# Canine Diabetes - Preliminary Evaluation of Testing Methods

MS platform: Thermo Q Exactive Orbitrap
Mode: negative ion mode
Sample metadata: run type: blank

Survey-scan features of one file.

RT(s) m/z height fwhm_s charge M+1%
940 150.0307 3.6e4 5 - -
940 90.0093 1.4e5 1 - -
940 240.0595 1.2e5 3 - -
940 104.0252 1.1e5 1 - -
940 213.0894 3.8e4 3 - -
940 186.0784 1.1e5 3 - -
940 198.0783 9.5e4 1 - -
940 223.0278 8.3e4 3 1 10
940 144.0566 6.9e4 3 - -
940 160.0627 6.6e4 1 - -
940 177.0781 6.6e4 2 - -
940 140.0467 5.7e4 2 - -
940 202.0732 5.5e4 3 - -
940 135.0677 5.4e4 2 - -
940 108.0567 5.4e4 1 - -
940 189.0781 5.3e4 1 - -
940 187.0623 4.9e4 2 - -
940 161.0830 4.9e4 2 - -
940 127.0514 4.8e4 3 - -
940 97.0405 4.8e4 7 - -
940 210.0783 4.3e4 3 - -
940 146.0550 4.2e4 2 - -
940 166.0620 4.0e4 2 - -
940 96.0564 4.0e4 1 - -
940 91.0216 3.9e4 3 - -
940 225.0891 3.7e4 2 - -
940 185.0829 3.3e4 2 - -
940 152.0464 3.3e4 4 - -
940 204.0890 3.2e4 2 - -
940 137.0354 3.1e4 2 - -
940 188.0577 3.1e4 1 - -
940 124.0276 2.8e4 1 - -
940 178.0621 2.7e4 1 - -
940 151.0624 2.6e4 2 - -
940 581.1402 9.7e4 3 1 58
940 838.6008 6.7e4 17 - -
940 318.7788 5.1e4 75 - -
940 285.0650 3.6e4 2 - -
941 241.0561 8.4e4 3 - -
941 190.0733 5.4e4 2 - -
941 186.9140 2.8e4 2 - -
941 200.0577 2.8e4 2 - -
941 196.0722 2.4e4 3 - -
941 194.9736 6.7e4 2 - -
941 196.9717 4.2e4 1 - -
942 94.9804 3.4e4 10 - -
942 288.8367 3.7e4 5 - -
942 510.1268 2.7e4 3 - -
942 116.9638 1.1e5 2 - -
942 112.9986 9.3e4 3 - -
942 83.9301 3.1e4 3 - -
942 93.0204 2.8e4 2 - -
943 137.0468 3.4e4 3 - -
943 196.9718 3.1e4 2 - -
943 98.0356 2.8e4 3 - -
943 275.0112 2.6e4 2 - -
943 946.5802 2.6e4 2 - -
944 90.0093 1.5e5 1 - -
944 162.0674 6.6e4 1 - -
944 90.9804 3.0e4 10 - -
944 841.5809 2.5e4 2 - -
944 151.0145 2.5e4 2 - -
944 176.0465 2.4e4 6 - -
944 396.8905 2.5e4 2 - -
944 214.8592 1.3e5 167 - -
944 174.8634 1.3e5 186 - -
944 82.9537 3.2e4 2 - -
945 116.7950 4.4e4 3 - -
945 146.0360 4.3e4 1 - -
945 733.5500 3.2e4 8 - -
945 121.0599 2.4e4 2 - -
945 170.0471 5.3e4 3 - -
945 189.0779 5.1e4 1 - -
945 210.0784 4.2e4 2 - -
945 188.0576 3.8e4 2 - -
945 150.0307 3.6e4 1 - -
945 89.0142 3.4e4 3 - -
945 131.0443 3.2e4 2 - -
945 146.0472 3.3e4 2 - -
945 88.0035 3.0e4 2 - -
945 216.0889 2.8e4 2 - -
945 792.5319 2.9e4 2 - -
946 169.0519 6.2e4 1 - -
946 141.0207 5.6e4 1 - -
946 225.0892 5.4e4 3 - -
946 135.0678 4.0e4 3 - -
946 237.0893 2.8e4 2 - -
946 223.0736 2.7e4 4 - -
946 201.0780 2.7e4 3 - -
946 156.0312 2.7e4 2 - -
946 164.0827 2.6e4 4 - -
946 158.0358 2.5e4 2 - -
946 846.5601 3.4e4 1 - -
946 338.7610 3.3e4 4 - -
946 325.1841 3.0e4 7 - -
946 161.0465 8.6e4 8 - -
946 82.0294 6.2e4 1 - -
946 162.0672 5.6e4 2 - -
946 189.0780 5.4e4 1 - -
946 173.0828 5.1e4 1 - -
946 116.7977 4.2e4 4 - -
946 113.0353 4.2e4 2 - -
946 108.0566 3.7e4 3 - -
946 96.0564 3.2e4 2 - -
946 212.0942 3.1e4 2 - -
946 199.0736 2.8e4 5 - -
946 239.1049 2.6e4 1 - -
946 112.9988 8.3e4 3 - -
946 198.0783 7.1e4 3 - -
946 200.8589 4.2e4 40 - -
946 166.0621 2.8e4 5 - -
946 181.0518 2.5e4 2 - -
947 951.2339 2.8e4 1 - -
947 195.9057 4.3e4 8 - -
947 185.0829 3.2e4 4 - -
947 151.0623 2.8e4 1 - -
948 375.1322 3.8e4 3 - -
948 820.5616 2.7e4 1 - -
948 115.0401 2.6e4 4 - -
948 156.0566 4.8e4 1 - -
948 190.0734 4.8e4 3 - -
948 133.0406 4.2e4 2 - -
948 196.9717 4.0e4 1 - -
948 147.0308 4.0e4 1 - -
948 200.0940 3.8e4 3 - -
948 213.0892 3.8e4 2 - -
948 214.0733 3.5e4 2 - -
948 137.0355 3.3e4 2 - -
948 135.0565 3.3e4 5 - -
948 182.9502 2.9e4 3 - -
949 104.0251 1.7e5 1 - -
949 107.0250 1.6e5 3 - -
949 171.0675 1.5e5 1 - -
949 186.0783 1.5e5 1 - -
949 147.0674 1.3e5 1 - -
949 164.0465 9.3e4 1 - -
949 155.0363 8.7e4 1 - -
949 191.0573 8.7e4 4 - -
949 95.0248 8.4e4 5 - -
949 162.0672 7.3e4 1 - -
949 125.0358 7.0e4 4 - -
949 173.0828 6.2e4 2 - -
949 80.0249 6.0e4 2 - -
949 160.0627 5.8e4 2 - -
949 189.0779 5.8e4 1 - -
949 187.0625 5.6e4 1 - -
949 135.0311 5.6e4 3 - -
949 116.7959 5.5e4 2 - -
949 182.0472 5.5e4 1 - -
949 146.0724 5.3e4 1 - -
949 161.0830 5.2e4 1 - -
949 170.0471 4.9e4 4 - -
949 196.0627 4.7e4 2 - -
949 135.0677 4.6e4 1 - -
949 160.0516 4.5e4 1 - -
949 150.0306 4.3e4 2 - -
949 112.0517 3.7e4 2 - -
949 96.0564 3.7e4 1 - -
949 211.0736 3.5e4 5 - -
949 223.0737 3.3e4 4 - -
949 178.0621 3.3e4 2 - -
949 144.0316 3.0e4 5 - -
949 204.0888 2.6e4 1 - -
949 110.0248 2.5e4 1 - -
949 117.0626 3.8e4 1 - -
949 164.8390 2.6e4 3 - -
949 98.0244 3.7e4 7 - -
949 324.8336 3.0e4 2 - -
949 215.8572 2.9e4 2 - -
949 176.8591 4.8e4 100 - -
949 792.5317 3.0e4 2 - -
949 124.0276 3.9e4 2 - -
949 180.8400 2.7e4 4 - -
950 320.8904 2.5e4 2 - -
950 156.0566 4.1e4 2 - -
950 115.0303 2.8e4 4 - -
950 159.0675 1.6e5 2 - -
950 150.0671 1.1e5 3 - -
950 175.0623 1.0e5 3 - -
950 172.0628 9.8e4 3 - -
950 198.0783 8.1e4 1 - -
950 155.0363 7.5e4 3 - -
950 184.0628 7.0e4 2 - -
950 177.0781 6.8e4 3 - -
950 202.0733 6.7e4 1 - -
950 216.0889 6.2e4 2 - -
950 210.0785 6.2e4 2 - -
950 135.0677 5.9e4 1 - -
950 146.0360 5.8e4 2 - -
950 140.0467 5.5e4 3 - -
950 141.0207 5.5e4 1 - -
950 173.0466 5.5e4 1 - -
950 160.0515 4.9e4 2 - -
950 196.0627 4.8e4 3 - -
950 108.0567 4.7e4 1 - -
950 182.0472 4.6e4 2 - -
950 146.0551 4.6e4 2 - -
950 127.0514 4.4e4 3 - -
950 152.0465 4.2e4 2 - -
950 132.0205 3.9e4 3 - -
950 112.0517 3.9e4 1 - -
950 214.0734 3.8e4 2 - -
950 193.0727 3.6e4 2 - -
950 147.0312 3.5e4 2 - -
950 212.0942 3.1e4 1 - -
950 110.0441 3.0e4 4 - -
950 207.9346 3.0e4 2 - -
950 185.0830 2.9e4 3 - -
950 191.0939 2.8e4 2 - -
950 177.0415 2.7e4 1 - -
951 117.0288 3.0e4 2 - -
951 142.9241 3.1e4 18 - -
951 117.0458 2.8e4 4 - -
951 340.8591 4.2e4 12 - -
951 108.0396 2.8e4 2 - -
951 93.0087 5.1e4 2 - -
951 100.9048 2.6e4 4 - -
952 117.0607 4.5e4 1 - -
952 183.0675 3.2e4 2 - -
952 172.8707 2.6e4 2 - -
952 198.8971 3.3e4 5 - -
952 116.7982 2.7e4 1 - -
952 342.8547 3.2e4 2 - -
953 232.9323 3.8e4 8 - -
953 220.8489 1.4e5 191 - -
953 180.8399 3.2e4 3 - -
953 161.9136 3.2e4 12 - -
953 845.5629 3.1e4 3 - -
953 903.5218 2.4e4 4 - -
954 116.9621 1.5e5 19 - -
954 137.8917 1.5e5 49 - -
954 169.8340 1.1e5 143 - -
954 257.8452 8.9e4 136 - -
954 533.1823 3.1e4 6 - -
955 254.8518 5.1e4 67 - -
955 264.8590 4.4e4 26 - -
955 257.9192 2.4e4 1 - -
956 117.0601 9.3e4 2 - -
956 137.9668 3.2e4 4 - -
956 330.8992 2.7e4 1 - -
956 116.7951 6.7e4 2 - -
956 84.0280 3.1e4 1 - -
956 188.0577 4.0e4 4 - -
956 200.0939 3.4e4 2 - -
956 167.0365 3.0e4 2 - -
956 182.0472 4.9e4 1 - -
956 160.0628 4.6e4 3 - -
956 185.0826 3.8e4 1 - -
956 146.0551 3.6e4 2 - -
956 144.0315 3.2e4 3 - -
957 116.7981 4.6e4 2 - -
957 80.0249 4.7e4 3 - -
958 189.0781 4.2e4 3 - -
958 161.0830 4.1e4 2 - -
958 83.9301 3.6e4 13 - -
958 212.0941 2.7e4 1 - -
958 183.0675 2.8e4 5 - -
958 222.8471 2.5e4 3 - -
958 204.9346 2.5e4 5 - -
958 297.2433 3.7e4 1 - -
958 864.5794 3.1e4 2 - -
958 196.9718 4.9e4 4 - -
958 156.0566 3.5e4 3 - -
958 125.9290 3.1e4 3 - -
958 165.0781 2.9e4 2 - -
959 184.0628 7.3e4 2 - -
959 170.0471 4.8e4 1 - -
959 128.8814 4.3e4 27 - -
959 210.0784 4.1e4 3 - -
959 204.0889 3.0e4 2 - -
959 96.0564 2.8e4 1 - -
959 130.8779 2.9e4 4 - -
960 167.0366 3.4e4 1 - -
960 89.0142 3.3e4 1 - -
961 258.8448 2.9e4 2 - -
961 184.0628 7.0e4 5 - -
961 202.0732 5.8e4 7 - -
961 121.0406 5.2e4 7 - -
961 160.0516 4.9e4 5 - -
961 189.0781 4.9e4 4 - -
961 116.7949 4.0e4 2 - -
961 159.0311 3.7e4 4 - -
961 137.0355 3.5e4 7 - -
961 221.8005 3.2e4 2 - -
961 93.0204 2.7e4 3 - -
962 117.0607 6.0e4 3 - -
962 117.0287 2.7e4 4 - -
962 188.0942 2.4e4 2 - -
962 228.0891 2.4e4 2 - -
962 116.7980 4.1e4 2 - -
962 265.1478 2.5e4 1 - -
962 147.0312 3.6e4 5 - -
962 185.0830 3.0e4 3 - -
962 191.0938 2.5e4 3 - -
962 252.9032 8.8e4 121 - -
962 213.0894 3.7e4 3 - -
962 165.0781 2.8e4 4 - -
963 216.0890 3.7e4 3 - -
963 80.0249 5.4e4 2 - -
963 146.0360 4.7e4 2 - -
963 93.0092 3.3e4 3 - -
963 163.9080 2.8e4 2 - -
963 108.9356 2.5e4 2 - -
963 196.0627 4.2e4 7 - -
963 108.0567 4.1e4 4 - -
963 183.0674 3.9e4 3 - -
963 119.9241 3.5e4 8 - -
963 90.0093 1.6e5 2 - -
963 104.0252 1.4e5 4 - -
963 150.0671 1.0e5 5 - -
963 82.0293 5.2e4 1 - -
963 97.0406 4.9e4 7 - -
963 182.0472 4.2e4 5 - -
963 89.0142 3.4e4 2 - -
963 200.0942 3.4e4 3 - -
963 211.0736 3.2e4 3 - -
963 131.0444 3.2e4 3 - -
963 98.0356 2.8e4 1 - -
963 164.0828 2.6e4 2 - -
963 178.0621 2.5e4 2 - -
963 219.8533 5.1e4 85 - -
963 162.0673 4.9e4 5 - -
963 140.0467 4.4e4 3 - -
964 173.0466 5.0e4 5 - -
964 135.0677 4.1e4 6 - -
964 108.0396 3.1e4 2 - -
964 146.0473 3.0e4 3 - -
964 179.0572 2.5e4 6 - -
964 138.9707 3.0e4 2 - -
965 101.9411 2.6e4 3 - -
965 177.0782 6.4e4 2 - -
965 141.0207 4.5e4 4 - -
965 214.0736 4.4e4 2 - -
965 112.0517 4.0e4 5 - -
965 237.0895 3.2e4 3 - -
965 212.0942 3.1e4 2 - -
965 223.0737 2.9e4 7 - -
965 239.1051 2.9e4 3 - -
965 166.0621 2.8e4 2 - -
965 176.0465 2.6e4 2 - -
965 191.0939 2.5e4 1 - -
965 128.0254 2.4e4 2 - -
965 186.0784 1.2e5 2 - -
965 198.0784 7.3e4 7 - -
965 155.0363 6.6e4 2 - -
965 164.0465 6.2e4 6 - -
965 144.0567 5.9e4 2 - -
965 173.0829 5.8e4 7 - -
965 187.0624 5.3e4 7 - -
965 169.0519 4.9e4 2 - -
965 196.9716 4.9e4 2 - -
965 210.0785 4.6e4 2 - -
965 190.0734 4.3e4 2 - -
965 225.0892 4.1e4 7 - -
965 127.0513 4.0e4 2 - -
965 174.0784 3.5e4 7 - -
965 201.0780 3.2e4 4 - -
965 110.0440 3.2e4 2 - -
965 207.9347 3.2e4 2 - -
965 338.7610 3.0e4 11 - -
965 132.0395 3.0e4 3 - -
965 275.0112 2.8e4 7 - -
965 137.0468 2.8e4 2 - -
965 200.0578 2.7e4 7 - -
965 116.9638 1.0e5 1 - -
965 127.8972 3.0e4 2 - -
966 240.9104 2.6e4 1 - -
966 160.0628 6.3e4 2 - -
966 189.0781 5.6e4 2 - -
966 116.7959 3.6e4 1 - -
966 132.0205 3.3e4 2 - -
966 144.0316 2.9e4 3 - -
966 168.0312 2.8e4 2 - -
966 185.9159 9.2e4 178 - -
967 286.8409 9.0e4 127 1 11
967 240.0602 3.3e4 1 - -
967 222.8469 2.5e4 2 - -
968 842.5440 2.7e4 2 - -
968 82.0294 6.0e4 4 - -
968 110.0441 2.7e4 2 - -
968 104.0252 8.4e4 2 - -
968 198.0782 5.9e4 1 - -
968 177.0781 4.8e4 1 - -
968 160.0628 4.5e4 1 - -
968 187.0624 4.0e4 1 - -
968 189.0782 3.9e4 1 - -
968 210.0783 3.8e4 1 - -
968 170.0468 3.6e4 1 - -
968 196.0626 3.5e4 1 - -
968 146.0360 3.5e4 1 - -
968 146.0472 3.1e4 1 - -
968 182.0472 2.9e4 1 - -
969 332.8464 4.0e4 6 - -
969 116.9622 1.5e5 26 - -
969 117.0606 7.4e4 2 - -
969 116.7950 5.7e4 2 - -
969 354.8285 3.1e4 10 - -
969 175.8873 2.9e4 3 - -
969 116.7978 6.3e4 2 - -
970 213.0892 4.1e4 1 - -
